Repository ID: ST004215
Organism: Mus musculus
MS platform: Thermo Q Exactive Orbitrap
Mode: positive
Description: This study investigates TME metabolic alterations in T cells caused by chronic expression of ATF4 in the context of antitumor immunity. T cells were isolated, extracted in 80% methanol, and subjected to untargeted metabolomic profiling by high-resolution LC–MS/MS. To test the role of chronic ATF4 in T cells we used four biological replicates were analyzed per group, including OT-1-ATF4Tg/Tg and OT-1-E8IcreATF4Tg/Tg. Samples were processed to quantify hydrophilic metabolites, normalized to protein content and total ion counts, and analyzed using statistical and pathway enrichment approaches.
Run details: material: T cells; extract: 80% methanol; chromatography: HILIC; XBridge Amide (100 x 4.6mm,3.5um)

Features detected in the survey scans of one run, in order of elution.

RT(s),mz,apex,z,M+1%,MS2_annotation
98,132.1017,5.6e7,1,7,C6H14NO2+
98,131.1179,5.4e5,-,-,
100,173.1282,5.9e5,1,6,
105,118.0861,1.2e7,1,4,C5H12NO2+
108,72.0808,1.3e6,-,-,
110,120.9661,6.3e5,-,-,
117,90.0549,1.7e6,-,-,
119,86.0963,2.8e6,-,-,
119,125.0709,5.9e5,-,-,
120,136.9399,1.2e6,-,-,
122,120.9661,6.3e5,1,2,
129,146.1649,1.0e6,-,-,spermidine; C7H19N3 [M+H]+
139,81.0447,2.9e6,-,-,
141,133.1052,1.7e6,-,-,
143,104.1069,6.4e5,1,6,
145,86.0964,1.9e6,-,-,
145,123.0552,5.4e5,-,-,C6H6N2O [M+H]+
146,230.1396,2.3e6,1,11,
152,124.0868,2.2e6,-,-,
152,146.1649,2.1e6,1,7,spermidine; C7H19N3 [M+H]+
153,83.0603,5.0e6,-,-,
160,492.3230,4.8e6,1,30,
164,86.0963,1.8e6,-,-,
169,133.1050,1.9e6,-,-,
169,122.0810,7.1e5,-,-,
169,123.0552,5.1e5,-,-,C6H6N2O [M+H]+
171,86.0963,1.7e6,-,-,
174,654.3305,8.1e6,1,37,
174,675.2587,6.9e5,1,34,
180,680.4781,5.9e5,1,46,
181,409.2801,1.0e6,1,24,
181,338.3414,9.2e5,-,-,
181,502.3156,5.2e5,-,-,
183,393.3126,1.4e6,-,-,
183,72.0808,7.6e5,1,8,
183,173.1284,6.4e5,1,12,
185,393.2854,3.4e8,1,24,
185,768.5356,3.9e7,1,49,
185,376.2584,3.6e7,1,23,
185,789.4653,3.2e6,1,48,
